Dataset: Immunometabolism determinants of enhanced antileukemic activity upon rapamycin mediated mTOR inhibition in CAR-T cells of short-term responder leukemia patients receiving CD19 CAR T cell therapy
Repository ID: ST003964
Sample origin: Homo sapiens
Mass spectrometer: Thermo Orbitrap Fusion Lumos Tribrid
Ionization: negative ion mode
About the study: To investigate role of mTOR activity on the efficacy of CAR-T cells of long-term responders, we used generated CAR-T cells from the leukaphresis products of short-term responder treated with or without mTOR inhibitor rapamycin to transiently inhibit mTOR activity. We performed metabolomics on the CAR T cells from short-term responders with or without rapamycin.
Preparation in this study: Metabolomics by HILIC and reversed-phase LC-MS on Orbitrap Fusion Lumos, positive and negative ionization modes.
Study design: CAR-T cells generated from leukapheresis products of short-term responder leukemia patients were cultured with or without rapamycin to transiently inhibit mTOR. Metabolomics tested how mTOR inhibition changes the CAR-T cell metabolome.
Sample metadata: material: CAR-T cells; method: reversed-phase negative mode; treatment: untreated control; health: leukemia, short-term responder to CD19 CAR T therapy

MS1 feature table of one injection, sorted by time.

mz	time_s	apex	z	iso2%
774.6506	3	5.5e5	-	-
626.7251	3	4.4e5	-	-
627.7236	3	4.3e5	-	-
776.6508	3	4.0e5	-	-
846.5802	3	3.9e5	1	44
362.8754	3	3.1e5	1	-
187.9420	3	3.0e5	-	-
632.7175	3	2.9e5	-	-
203.9367	3	1.9e5	-	-
778.6487	3	1.8e5	-	-
319.8776	3	1.7e5	-	-
393.8022	3	1.5e5	-	-
479.7118	3	1.5e5	-	-
625.6427	3	1.5e5	-	-
218.8685	3	1.4e5	-	-
316.8702	3	1.4e5	-	-
626.6478	3	1.3e5	-	-
844.5839	3	1.3e5	-	-
845.5832	3	1.2e5	-	-
396.7886	3	1.1e5	-	-
303.8618	3	1.1e5	-	-
832.5469	3	1.1e5	-	-
434.8056	3	9.8e4	-	-
739.5830	3	9.2e4	1	74
914.5690	3	9.2e4	-	-
412.7852	3	9.0e4	-	-
634.7160	3	8.7e4	-	-
850.5784	3	8.7e4	-	-
241.9108	3	8.4e4	-	-
411.8129	3	8.2e4	-	-
260.8630	3	8.2e4	-	-
364.7987	3	8.0e4	-	-
312.8599	3	7.6e4	-	-
229.9374	3	7.5e4	-	-
262.8582	4	7.1e5	-	-
406.7937	4	6.9e5	1	-
306.8688	4	6.8e5	-	-
558.7160	4	5.3e5	1	23
698.6545	4	5.1e5	-	-
586.6914	4	4.9e5	1	28
772.5794	4	4.7e5	1	22
699.6529	4	4.2e5	-	-
768.6373	4	4.1e5	1	29
292.8691	4	3.9e5	-	-
671.6487	4	2.9e5	-	-
188.9131	4	2.9e5	-	-
670.6583	4	2.8e5	-	-
280.8688	4	2.6e5	-	-
103.9202	4	2.6e5	-	-
732.6220	4	2.4e5	1	45
474.7811	4	2.4e5	-	-
704.6472	4	2.4e5	1	22
620.7118	4	2.4e5	-	-
550.7281	4	2.4e5	-	-
192.9326	4	2.3e5	-	-
918.5101	4	2.3e5	1	34
194.9052	4	2.2e5	-	-
191.9287	4	2.2e5	-	-
667.6531	4	2.1e5	1	73
338.8402	4	2.1e5	-	-
484.7710	4	2.1e5	-	-
376.8512	4	2.0e5	-	-
817.5779	4	2.0e5	-	-
439.8080	4	1.9e5	-	-
479.7970	4	1.9e5	-	-
264.8739	4	1.8e5	-	-
100.9535	4	1.8e5	-	-
621.7108	4	1.7e5	-	-
551.7265	4	1.7e5	-	-
406.8107	4	1.7e5	1	-
385.8447	4	1.6e5	-	-
384.8459	4	1.6e5	-	-
770.5843	4	1.5e5	1	-
307.8665	4	1.5e5	-	-
485.7692	4	1.4e5	-	-
442.7500	4	1.3e5	-	-
333.8671	4	1.3e5	-	-
639.6575	4	1.3e5	1	57
237.8977	4	1.3e5	-	-
766.6414	4	1.2e5	1	-
978.4777	4	1.2e5	-	-
419.8022	4	1.2e5	-	-
478.7987	4	1.2e5	-	-
353.8491	4	1.2e5	-	-
654.6786	4	1.2e5	-	-
456.7927	4	1.2e5	-	-
584.6957	4	1.1e5	-	-
212.9159	4	1.1e5	-	-
539.7329	4	1.1e5	-	-
296.8194	4	1.0e5	-	-
502.7605	4	9.1e4	-	-
150.9157	4	9.1e4	-	-
201.9324	4	9.0e4	-	-
612.7481	4	8.9e4	-	-
697.6564	4	8.7e4	-	-
916.5140	4	8.7e4	1	-
611.6628	4	8.3e4	-	-
337.8226	4	8.3e4	-	-
490.7612	4	8.3e4	-	-
729.5984	4	8.1e4	-	-
665.6581	4	8.0e4	-	-
730.6273	4	8.0e4	-	-
676.6514	4	7.9e4	-	-
569.7260	4	7.9e4	-	-
101.9519	4	7.8e4	-	-
560.6846	4	7.6e4	-	-
618.6906	4	7.3e4	-	-
339.8388	4	7.3e4	-	-
820.5828	4	7.3e4	-	-
561.7144	4	7.2e4	-	-
585.6946	4	7.1e4	-	-
145.9418	5	4.7e5	1	62
196.8943	5	3.9e5	-	-
342.8244	5	2.5e5	-	-
567.7268	5	2.0e5	-	-
562.7266	5	1.4e5	1	38
475.7801	5	1.3e5	-	-
398.7601	5	1.1e5	-	-
708.6570	5	1.1e5	-	-
152.9046	5	1.0e5	-	-
294.8695	5	9.3e4	-	-
404.8465	5	6.4e5	1	-
258.9158	5	5.4e5	-	-
349.8670	5	3.9e5	-	-
416.7969	5	3.1e5	1	-
320.8866	5	2.2e5	-	-
105.9359	5	2.1e5	-	-
232.9027	5	2.0e5	-	-
298.8352	5	1.9e5	-	-
618.7646	5	1.6e5	-	-
332.8685	5	9.0e4	-	-
143.9390	5	8.7e4	-	-
840.5661	5	8.4e4	-	-
312.8410	5	7.9e4	-	-
414.8018	5	7.8e4	-	-
333.8589	5	7.6e4	-	-
472.7607	6	3.7e5	1	41
466.8166	6	2.3e5	-	-
106.9437	6	2.0e5	-	-
472.8338	6	1.6e5	-	-
190.9182	6	1.4e5	-	-
160.9179	6	9.5e4	-	-
146.9316	6	9.3e4	-	-
402.8512	6	8.5e4	-	-
626.7033	6	7.6e4	-	-
690.6204	6	7.5e4	-	-
470.7652	6	7.3e4	-	-
325.8333	7	1.3e5	-	-
544.6905	7	2.1e5	1	48
148.9188	7	1.7e5	-	-
138.9069	7	1.6e5	-	-
324.8349	7	1.5e5	-	-
406.8471	7	1.2e5	-	-
304.9091	7	9.8e4	-	-
403.8498	7	8.2e4	-	-
344.8665	8	3.4e5	-	-
194.9243	8	2.0e5	-	-
187.9290	8	1.7e5	-	-
654.6452	8	1.0e5	1	-
136.9098	8	4.9e5	-	-
146.9236	8	4.0e5	-	-
207.9188	8	1.3e5	-	-
656.7152	9	1.6e5	1	-
362.7838	9	1.5e5	-	-
436.7845	9	9.8e4	-	-
182.8967	10	3.0e5	-	-
494.7899	10	2.1e5	1	-
597.7218	10	1.7e5	-	-
582.7146	10	1.1e5	1	-
599.7173	10	7.3e5	1	27
598.7203	10	1.1e5	-	-
457.7631	10	9.2e4	-	-
190.9390	10	9.2e4	-	-
603.7146	10	7.6e4	-	-
667.7048	11	2.0e5	1	-
420.7896	11	1.5e5	-	-
566.7207	12	8.3e4	-	-
451.7913	12	2.4e5	-	-
452.7901	12	1.4e5	-	-
126.8810	12	9.9e4	-	-
570.7141	13	1.2e5	-	-
326.9034	13	8.7e4	-	-
305.8609	14	4.2e5	-	-
263.8660	14	1.7e5	-	-
531.7634	14	7.9e4	-	-
521.7736	14	4.6e5	1	-
466.7945	14	2.9e5	-	-
170.8709	14	1.4e5	-	-
457.7835	14	1.2e5	-	-
519.7782	14	1.1e5	-	-
716.6445	14	8.5e4	-	-
669.7054	14	7.9e4	-	-
443.7578	15	1.1e5	-	-
299.8252	15	8.1e4	-	-
537.7167	15	7.8e4	-	-
132.8679	17	6.6e5	-	-
134.8654	17	6.5e5	-	-
290.8538	17	5.2e5	-	-
375.8434	17	4.6e5	-	-
192.9287	17	4.5e5	-	-
